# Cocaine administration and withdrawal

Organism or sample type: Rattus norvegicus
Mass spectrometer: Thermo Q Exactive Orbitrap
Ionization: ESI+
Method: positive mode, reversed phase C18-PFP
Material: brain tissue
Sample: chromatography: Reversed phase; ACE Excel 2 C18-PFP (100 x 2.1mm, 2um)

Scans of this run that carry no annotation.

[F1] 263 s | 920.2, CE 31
tall [over 30%]: m/z 836.8 / 837.5 / 874.6 / 875.6 / 898.8 / 900.8 / 903.2 / 906.2 / 909.5 / 910.4
medium [5 to 30%]: m/z 826.4 / 832.9 / 851.4 / 852.2 / 859.4 / 869.1 / 870.9 / 890.8 / 897.7 / 899.7 / 904.3 / 908.5

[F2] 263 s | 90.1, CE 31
tall [over 30%]: m/z 61.3 / 62.1 / 72.1
medium [5 to 30%]: m/z 90.0
short [up to 5%]: m/z 57.3 / 73.3

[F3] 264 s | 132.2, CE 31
tall [over 30%]: m/z 86.1

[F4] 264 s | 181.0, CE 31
tall [over 30%]: m/z 133.1 / 134.1 / 149.0
medium [5 to 30%]: m/z 135.1 / 162.1 / 163.1
short [up to 5%]: m/z 132.1 / 152.1 / 161.0

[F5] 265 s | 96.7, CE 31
tall [over 30%]: m/z 55.2 / 69.1 / 79.1
medium [5 to 30%]: m/z 67.1
short [up to 5%]: m/z 57.2 / 97.1

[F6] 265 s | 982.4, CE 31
tall [over 30%]: m/z 573.4 / 890.9 / 893.0 / 894.3 / 898.6 / 899.9 / 919.6 / 930.9 / 936.8 / 937.6 / 938.6 / 942.6 / 962.3 / 963.8 / 965.7 / 968.8
medium [5 to 30%]: m/z 826.8 / 912.8 / 920.6 / 924.1 / 967.0 / 970.0

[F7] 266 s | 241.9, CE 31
tall [over 30%]: m/z 225.1

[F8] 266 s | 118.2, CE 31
tall [over 30%]: m/z 72.1

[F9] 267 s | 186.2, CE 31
tall [over 30%]: m/z 110.2 / 154.1 / 167.1 / 168.2 / 169.2
medium [5 to 30%]: m/z 109.1 / 111.1 / 123.2 / 126.1 / 138.2 / 139.1 / 140.1 / 141.2 / 143.0 / 149.1 / 151.2 / 153.0 / 155.1 / 157.1 / 158.1 / 159.1 / 170.0

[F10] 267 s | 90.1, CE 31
tall [over 30%]: m/z 61.4 / 62.1 / 72.1
short [up to 5%]: m/z 57.0 / 58.0 / 60.0 / 70.9 / 73.0 / 90.1

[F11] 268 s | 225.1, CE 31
tall [over 30%]: m/z 133.1 / 161.1 / 207.1
medium [5 to 30%]: m/z 119.1 / 134.2 / 162.1 / 165.1 / 174.1 / 189.1 / 208.1
short [up to 5%]: m/z 175.2 / 177.2 / 179.1 / 192.1

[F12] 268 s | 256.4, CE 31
tall [over 30%]: m/z 199.2 / 211.1 / 224.1 / 225.1 / 227.1 / 228.4 / 238.1 / 239.0
medium [5 to 30%]: m/z 130.1 / 195.1 / 209.0 / 210.1 / 212.0 / 213.1 / 214.1 / 221.1 / 223.3 / 226.3 / 237.2 / 240.1 / 243.0 / 256.2
